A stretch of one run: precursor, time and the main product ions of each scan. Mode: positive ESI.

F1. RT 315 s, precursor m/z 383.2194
383.221	7%
310.163	7%
306.253	6%
292.993	7%
267.139	6%
229.120	14%
221.136	8%
216.100	7%
211.870	5%
185.058	6%
181.062	5%
169.102	11%
168.092	6%
167.086	9%
165.959	7%
158.067	7%
157.107	11%
153.072	8%
137.096	37%
134.998	7%
121.101	6%
120.088	9%
117.958	10%
109.100	100%
96.051	9%
92.055	11%
81.068	5%
81.033	5%

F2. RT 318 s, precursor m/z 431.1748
431.180	100%
418.296	2%
416.156	8%
415.147	31%
415.023	2%
413.122	2%
406.097	2%
402.131	4%
401.127	5%
374.111	3%
359.102	1%
353.098	1%
350.036	1%
315.057	1%
310.309	1%
263.068	1%
238.857	2%
235.111	2%
184.895	2%
158.962	1%
153.958	4%
139.056	2%
137.928	1%
134.073	3%
134.003	1%
121.061	1%
119.084	1%
119.048	1%

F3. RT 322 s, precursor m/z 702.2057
446.122	7%
445.120	19%
430.091	10%
429.090	27%
373.090	8%
372.101	15%
371.102	52%
359.028	38%
356.071	24%
355.070	72%
341.020	9%
303.019	12%
300.063	28%
299.062	100%
297.083	15%
287.006	7%
286.012	10%
285.010	56%
283.034	13%
281.050	15%
226.045	12%
225.043	98%
224.062	9%
223.064	40%
167.055	22%
149.042	9%
91.057	35%
73.045	19%

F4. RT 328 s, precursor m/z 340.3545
340.358	100%
311.991	3%
298.347	1%
294.800	2%
280.903	1%
279.883	1%
215.029	1%
201.946	1%
192.912	1%
177.990	1%
169.016	1%
146.989	1%
143.052	1%
134.085	1%
119.968	2%
103.090	2%
102.133	3%
88.075	14%
81.070	1%
71.038	1%

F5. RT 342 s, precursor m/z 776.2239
446.116	7%
445.124	16%
429.088	32%
372.100	17%
371.100	54%
360.028	11%
359.028	42%
357.069	11%
356.072	25%
355.070	100%
303.021	8%
301.060	13%
300.062	16%
299.062	93%
297.085	17%
286.012	12%
285.009	63%
281.053	14%
266.998	8%
227.043	9%
226.042	13%
225.043	77%
223.064	39%
207.031	7%
167.056	31%
149.043	8%
91.057	47%
73.046	25%

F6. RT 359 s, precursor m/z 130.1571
130.159	100%
116.974	31%
115.964	6%
95.942	13%

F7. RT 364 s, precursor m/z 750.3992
712.382	3%
711.383	32%
710.386	35%
709.383	100%
695.350	5%
694.353	5%
693.348	14%
521.219	3%
487.186	3%
471.156	3%
331.142	3%
147.115	3%

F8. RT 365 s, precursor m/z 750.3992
712.384	4%
711.382	33%
710.386	38%
709.382	100%
695.355	5%
694.354	5%
693.352	15%
653.323	3%
487.180	2%
387.210	3%
333.067	4%
331.144	3%
271.074	2%
269.095	3%
147.118	4%

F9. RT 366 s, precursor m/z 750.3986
712.384	4%
711.381	30%
710.388	37%
709.385	100%
695.356	5%
694.360	6%
693.352	15%
653.321	3%
487.181	3%
471.150	2%
387.207	4%
333.069	4%
331.149	4%

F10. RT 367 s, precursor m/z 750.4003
712.383	4%
711.386	28%
710.389	34%
709.387	100%
695.353	4%
694.355	6%
693.350	12%
653.319	3%
487.187	3%
387.213	3%
333.071	4%
331.146	4%
269.098	2%
147.117	3%

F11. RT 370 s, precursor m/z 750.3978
712.385	4%
711.380	30%
710.387	34%
709.384	100%
695.358	5%
694.353	7%
693.350	17%
387.207	3%
333.070	3%

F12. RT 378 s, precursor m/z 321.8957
316.891	22%
299.880	29%
298.884	100%
288.895	71%
280.876	32%
272.905	29%
270.890	97%
254.892	21%
254.063	19%
252.879	69%
232.860	18%
231.919	14%
229.898	28%
226.878	30%
225.856	15%
224.884	16%
185.949	30%
172.907	19%
170.962	82%
167.943	21%
166.940	15%
161.978	15%
156.948	44%
153.956	59%
152.952	78%
137.929	74%
122.940	34%
93.957	23%

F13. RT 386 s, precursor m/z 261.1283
261.132	100%
256.891	4%
246.907	3%
237.996	4%
228.895	6%
206.122	4%
200.958	11%
194.015	7%
189.087	6%
180.994	4%
172.961	4%
171.999	6%
170.995	30%
166.956	5%
157.974	5%
156.964	11%
154.979	4%
154.947	19%
152.987	6%
152.951	8%
147.075	3%
146.082	4%
144.977	3%
133.975	5%
124.937	9%
116.972	10%
111.088	3%
79.020	3%

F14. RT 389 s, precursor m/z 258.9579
216.961	6%
215.060	7%
198.953	24%
197.933	6%
171.962	12%
170.995	16%
170.962	42%
168.928	6%
164.961	14%
162.946	13%
155.968	14%
154.965	93%
153.993	8%
153.956	17%
152.951	100%
145.063	8%
141.920	11%
139.938	9%
139.097	6%
138.937	7%
137.923	13%
136.954	6%
130.920	7%
123.041	6%
122.939	35%
120.924	13%
102.913	14%
79.022	44%

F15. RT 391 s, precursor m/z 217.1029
217.103	100%
171.086	19%
170.927	9%
161.095	17%
148.984	12%
138.907	11%
131.061	13%
124.921	11%
122.920	17%
118.967	11%
105.974	18%
103.055	14%
101.960	7%

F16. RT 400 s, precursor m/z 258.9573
230.966	9%
216.972	8%
215.115	7%
200.957	11%
198.958	18%
189.001	6%
185.947	6%
182.946	12%
180.964	12%
180.944	10%
172.989	14%
170.959	41%
166.939	10%
164.964	22%
162.952	11%
162.932	7%
154.966	51%
153.961	19%
152.952	100%
140.950	11%
137.949	11%
132.939	21%
130.918	6%
123.953	8%
122.940	24%
102.915	15%
79.022	9%
79.001	13%

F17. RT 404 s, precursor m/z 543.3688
543.373	39%
511.150	17%
509.152	18%
459.283	33%
421.160	10%
405.151	8%
403.152	12%
331.105	9%
329.098	14%
291.081	10%
252.967	11%
247.013	9%
245.012	14%
220.978	18%
218.994	23%
208.977	11%
198.962	12%
184.938	9%
182.943	29%
181.954	9%
180.947	100%
178.933	16%
162.931	10%
154.950	11%
152.952	17%
146.937	13%
136.935	11%
134.943	9%

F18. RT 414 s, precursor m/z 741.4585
685.438	5%
665.463	5%
664.459	31%
663.455	100%
609.392	3%
608.398	22%
607.394	65%
553.336	3%
552.333	16%
551.330	43%
497.272	3%
496.270	26%
495.265	84%
495.201	2%
440.207	11%
439.203	44%
384.144	6%
383.140	34%
328.082	2%
327.079	14%
307.110	3%
251.047	4%
147.118	4%

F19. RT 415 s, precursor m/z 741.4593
685.422	5%
665.444	6%
664.443	37%
663.441	100%
609.404	3%
608.386	28%
607.382	60%
552.318	15%
551.318	51%
551.262	3%
497.260	6%
496.262	28%
495.258	89%
495.184	4%
440.200	15%
439.195	60%
384.133	5%
383.133	38%
328.074	5%
327.074	21%
307.104	8%
251.040	6%
147.110	5%

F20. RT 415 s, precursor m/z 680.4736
680.469	2%
665.459	6%
664.448	27%
664.380	3%
663.444	100%
609.387	2%
608.387	18%
607.382	51%
553.317	3%
552.323	15%
551.318	47%
551.235	2%
496.259	29%
495.256	82%
441.190	4%
440.199	20%
439.193	61%
399.303	2%
384.132	12%
383.131	48%
383.072	2%
328.077	3%
327.071	29%
308.111	2%
307.106	6%
301.061	3%
251.041	10%
147.113	4%

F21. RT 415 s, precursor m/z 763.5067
703.433	2%
687.435	7%
686.432	21%
686.305	3%
685.424	74%
103.129	3%
102.125	50%
102.072	6%
101.068	100%

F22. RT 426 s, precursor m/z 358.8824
317.883	11%
299.881	21%
298.883	100%
288.898	22%
286.882	8%
281.866	11%
280.870	48%
272.884	11%
271.882	10%
270.889	71%
258.894	8%
258.071	8%
252.875	10%
228.897	11%
211.888	11%
209.856	8%
203.872	20%
175.005	9%
170.960	74%
162.996	14%
154.951	18%
153.959	60%
152.952	49%
152.931	12%
150.105	13%
137.926	15%
124.947	12%
122.936	25%

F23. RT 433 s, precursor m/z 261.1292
261.128	100%
247.919	5%
238.005	5%
230.877	7%
228.886	4%
220.875	4%
210.888	6%
194.009	14%
188.134	5%
172.956	9%
171.952	6%
165.945	4%
164.936	4%
162.946	5%
156.959	6%
155.950	5%
154.969	9%
154.944	12%
152.984	6%
143.992	6%
140.925	7%
138.951	4%
133.063	5%
132.042	5%
124.931	6%
115.964	6%
110.957	4%
79.020	5%

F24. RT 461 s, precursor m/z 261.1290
261.130	100%
246.154	2%
245.055	2%
206.112	1%
205.117	2%
200.947	3%
199.053	2%
197.942	1%
192.975	2%
176.109	2%
173.091	2%
172.951	2%
164.942	2%
164.106	5%
154.951	3%
146.073	1%
145.066	2%
142.947	1%
138.947	2%
133.101	3%
132.986	2%
123.040	1%
122.918	2%
116.969	1%
109.063	2%

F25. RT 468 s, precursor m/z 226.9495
204.013	10%
186.100	6%
177.005	21%
162.994	5%
160.962	8%
158.963	23%
127.047	8%
90.977	100%

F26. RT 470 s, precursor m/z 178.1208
178.123	27%
168.941	5%
157.935	6%
152.967	16%
151.969	4%
150.952	8%
145.997	4%
143.915	4%
134.956	33%
133.959	12%
120.942	8%
119.934	4%
119.049	31%
119.027	8%
118.001	12%
109.002	5%
106.982	6%
101.005	5%
97.005	4%
96.006	5%
95.004	5%
92.058	4%
91.054	100%
90.946	10%
87.991	5%
87.905	6%
74.936	4%
72.937	10%

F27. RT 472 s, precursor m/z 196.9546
173.980	14%
168.964	30%
156.942	11%
155.955	22%
154.946	17%
154.929	17%
152.965	55%
150.953	16%
141.921	25%
140.926	25%
139.924	33%
138.928	11%
134.957	100%
133.907	11%
126.934	10%
123.925	12%
121.857	15%
120.942	24%
105.915	12%
103.937	10%
100.947	26%
95.949	19%
94.942	12%
90.944	29%
90.910	13%
89.939	11%
88.905	12%
79.022	9%

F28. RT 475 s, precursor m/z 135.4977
125.010	13%
120.940	15%
117.969	5%
116.939	9%
116.910	21%
116.005	5%
108.959	10%
108.011	6%
106.989	6%
105.939	8%
104.016	96%
102.950	7%
100.946	9%
99.015	6%
96.994	7%
96.931	5%
95.997	30%
95.034	8%
95.010	100%
91.943	9%
90.948	66%
87.906	11%
86.991	81%
86.001	19%
77.988	23%
73.936	4%
72.935	58%
70.958	13%

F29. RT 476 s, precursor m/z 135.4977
124.937	3%
120.942	11%
119.938	5%
119.034	3%
118.992	10%
116.908	18%
116.006	19%
108.956	33%
106.923	5%
105.915	4%
104.016	48%
103.993	6%
103.899	4%
101.922	6%
97.005	10%
96.001	23%
95.981	5%
95.011	83%
90.946	73%
87.899	9%
86.993	100%
86.954	5%
86.004	10%
77.989	7%
77.001	13%
75.948	4%
72.935	12%

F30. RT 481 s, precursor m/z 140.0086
134.963	12%
127.991	7%
125.974	36%
125.000	17%
124.963	19%
123.980	5%
122.017	5%
120.984	7%
120.024	5%
119.017	7%
118.994	11%
117.013	15%
113.985	5%
110.997	12%
110.012	11%
109.977	9%
108.009	6%
106.952	6%
104.959	8%
101.983	18%
99.002	71%
98.000	15%
97.007	100%
95.126	12%
90.980	5%
88.995	20%
80.994	29%
78.997	49%

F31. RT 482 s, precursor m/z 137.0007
125.013	5%
118.948	4%
118.001	3%
116.998	3%
116.006	14%
108.011	4%
104.014	36%
100.940	2%
99.005	7%
97.004	11%
95.998	66%
95.009	100%
90.947	3%
87.999	5%
86.993	45%
86.003	23%
80.014	2%
77.987	19%

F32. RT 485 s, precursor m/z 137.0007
134.921	2%
125.964	2%
125.000	3%
116.006	21%
107.993	8%
104.013	47%
99.006	5%
97.003	11%
95.998	67%
95.972	2%
95.009	100%
90.940	4%
87.997	8%
87.929	3%
86.992	61%
86.004	12%
85.961	3%
80.011	4%
78.992	4%
77.988	14%
77.000	8%
74.012	2%

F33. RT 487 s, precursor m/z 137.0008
134.922	5%
125.009	5%
124.994	4%
122.971	3%
118.949	3%
116.993	3%
116.005	37%
113.017	3%
107.997	4%
105.004	4%
104.014	34%
102.953	9%
99.007	11%
97.004	11%
95.999	48%
95.008	100%
90.879	4%
88.980	3%
87.997	4%
87.097	3%
86.993	46%
86.002	22%
80.013	4%
79.019	3%
78.013	5%
77.987	13%
77.964	3%
76.996	7%

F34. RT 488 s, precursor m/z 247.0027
247.006	3%
204.939	7%
189.914	5%
187.002	64%
186.929	43%
171.984	2%
171.903	24%
168.992	29%
168.917	20%
161.990	3%
159.008	100%
153.894	14%
145.985	3%
143.983	32%
143.011	46%
140.998	22%
135.924	3%
127.988	3%
126.926	4%
125.972	6%
125.002	22%
109.975	4%
108.993	2%
108.913	8%
99.003	3%
97.005	5%
90.903	4%
79.022	3%

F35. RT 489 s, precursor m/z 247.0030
204.939	8%
191.909	2%
189.917	8%
187.002	65%
186.929	40%
185.004	3%
171.976	3%
171.905	38%
168.991	28%
168.918	19%
166.994	3%
159.007	100%
157.013	4%
153.894	24%
149.944	2%
144.927	2%
143.983	31%
143.011	48%
140.996	30%
126.998	4%
125.972	10%
125.002	17%
109.977	5%
108.915	3%
99.002	3%
97.007	2%
90.903	6%
72.938	3%

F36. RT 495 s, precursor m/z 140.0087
127.952	7%
125.970	7%
124.993	6%
124.965	48%
122.955	15%
120.987	19%
118.986	12%
118.015	22%
117.009	7%
116.994	6%
115.020	17%
108.991	10%
106.950	18%
104.975	9%
104.959	11%
104.010	9%
99.000	83%
97.007	100%
93.973	7%
92.993	7%
90.988	6%
88.984	26%
80.991	25%
78.995	35%
78.942	10%
75.955	12%

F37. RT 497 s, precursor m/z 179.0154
174.988	6%
168.958	4%
159.007	100%
152.970	4%
143.982	5%
143.011	6%
142.975	41%
141.001	4%
140.010	46%
138.970	5%
134.955	11%
125.963	4%
125.009	3%
124.963	5%
120.058	3%
119.938	4%
119.015	11%
110.010	7%
108.996	3%
105.983	3%
101.003	32%
100.937	3%
98.003	4%
97.005	9%
95.010	3%
88.989	4%
80.025	3%
79.021	4%

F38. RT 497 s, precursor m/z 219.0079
219.011	18%
200.997	11%
192.961	5%
179.881	2%
176.977	4%
166.993	4%
160.999	4%
160.005	2%
159.007	100%
158.954	24%
157.011	4%
152.968	7%
150.949	3%
145.977	3%
143.984	55%
142.977	8%
141.988	18%
140.997	25%
134.954	3%
128.995	3%
122.987	3%
120.971	5%
119.940	5%
110.997	3%
99.003	9%
97.011	8%
92.974	2%
78.995	3%

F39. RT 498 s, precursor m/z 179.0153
176.981	5%
159.006	100%
156.975	3%
152.965	6%
150.952	7%
145.960	3%
143.983	11%
143.009	3%
142.975	37%
140.996	7%
140.011	53%
138.959	3%
134.958	20%
130.934	3%
124.992	3%
124.971	6%
120.949	4%
119.014	7%
118.939	3%
110.991	4%
110.011	13%
106.001	2%
101.004	28%
97.995	3%
97.007	7%
91.050	4%
88.997	3%
79.021	9%

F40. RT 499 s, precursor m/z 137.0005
134.917	5%
129.006	6%
125.010	22%
118.946	3%
116.993	6%
116.005	9%
108.957	4%
107.000	10%
105.019	4%
104.013	61%
101.936	3%
99.007	6%
98.930	3%
97.006	9%
95.998	88%
95.010	83%
92.944	6%
87.905	3%
87.029	3%
86.993	100%
86.956	4%
86.004	48%
80.011	7%
79.020	4%
78.997	4%
77.982	26%
76.998	21%
71.009	5%

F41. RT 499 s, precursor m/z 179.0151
174.988	6%
168.960	5%
159.008	100%
156.973	4%
155.029	4%
152.967	8%
150.952	4%
144.985	4%
143.984	15%
143.007	5%
142.976	44%
140.998	5%
140.012	77%
134.957	8%
124.966	8%
119.936	5%
119.015	11%
110.008	9%
107.956	4%
102.950	4%
101.004	43%
99.002	4%
98.005	7%
97.004	9%
95.008	6%
90.948	8%
79.022	7%
78.995	5%

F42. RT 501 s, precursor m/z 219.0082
203.986	3%
200.999	9%
184.952	3%
161.998	3%
160.008	4%
159.007	100%
158.954	11%
157.009	6%
152.966	2%
150.002	4%
143.985	43%
143.943	3%
141.992	3%
140.996	10%
134.962	5%
125.979	3%
122.985	11%
120.989	5%
120.974	3%
119.998	4%
117.004	2%
110.986	4%
108.960	3%
98.998	4%
97.008	6%
90.923	2%
81.003	3%
78.996	10%

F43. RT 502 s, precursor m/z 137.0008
104.015	42%
102.954	4%
101.025	3%
97.004	15%
95.998	69%
95.009	100%
90.940	5%
88.926	6%
87.060	4%
86.991	60%
86.001	14%
80.014	4%
78.992	5%
77.987	21%
76.996	9%
74.948	8%
71.001	6%

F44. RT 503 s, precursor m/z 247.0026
212.938	2%
204.941	5%
189.915	8%
187.002	62%
186.927	34%
185.963	4%
171.902	18%
169.918	2%
168.991	47%
168.918	10%
159.007	100%
153.893	15%
143.983	22%
143.013	44%
140.995	11%
135.934	2%
126.925	3%
125.972	4%
125.000	20%
123.002	2%
117.015	2%
109.977	8%
108.962	4%
108.912	4%
99.003	8%
97.005	6%
90.905	11%
76.089	3%

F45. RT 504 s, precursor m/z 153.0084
141.987	11%
141.014	21%
140.980	15%
139.001	9%
136.937	4%
127.004	4%
123.007	17%
122.969	7%
118.016	12%
117.921	6%
115.016	6%
110.019	13%
108.987	11%
108.957	9%
106.972	3%
104.994	10%
104.960	3%
101.014	13%
100.944	5%
100.008	3%
97.008	100%
90.979	9%
90.947	25%
88.993	4%
87.904	3%
79.019	4%
78.996	39%
72.937	7%

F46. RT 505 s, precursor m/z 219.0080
219.009	6%
201.000	4%
192.962	2%
159.007	100%
158.979	4%
158.942	5%
146.098	2%
143.982	40%
143.932	11%
142.978	4%
140.996	16%
138.820	2%
134.958	8%
132.997	2%
129.928	2%
125.970	4%
125.956	3%
122.983	6%
120.002	2%
111.003	2%
100.946	2%
97.009	4%
77.017	2%

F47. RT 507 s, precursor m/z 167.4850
152.968	45%
152.931	17%
150.953	16%
138.021	38%
134.956	88%
134.918	39%
125.010	12%
123.993	16%
120.977	17%
117.973	14%
116.005	12%
111.003	30%
110.008	31%
109.010	62%
108.016	54%
106.925	12%
104.018	14%
102.971	14%
101.998	94%
100.991	22%
100.000	100%
97.008	14%
95.014	21%
92.990	18%
91.986	18%
90.948	28%
88.990	12%
72.936	13%

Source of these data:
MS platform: Maxis II HD Bruker q-TOF
Preparation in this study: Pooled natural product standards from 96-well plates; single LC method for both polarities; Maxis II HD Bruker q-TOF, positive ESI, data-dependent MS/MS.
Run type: standard
Project: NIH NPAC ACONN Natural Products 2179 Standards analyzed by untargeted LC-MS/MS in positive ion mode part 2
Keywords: Standards, Natural Products, NIH, Spectral libraries, Pure compounds
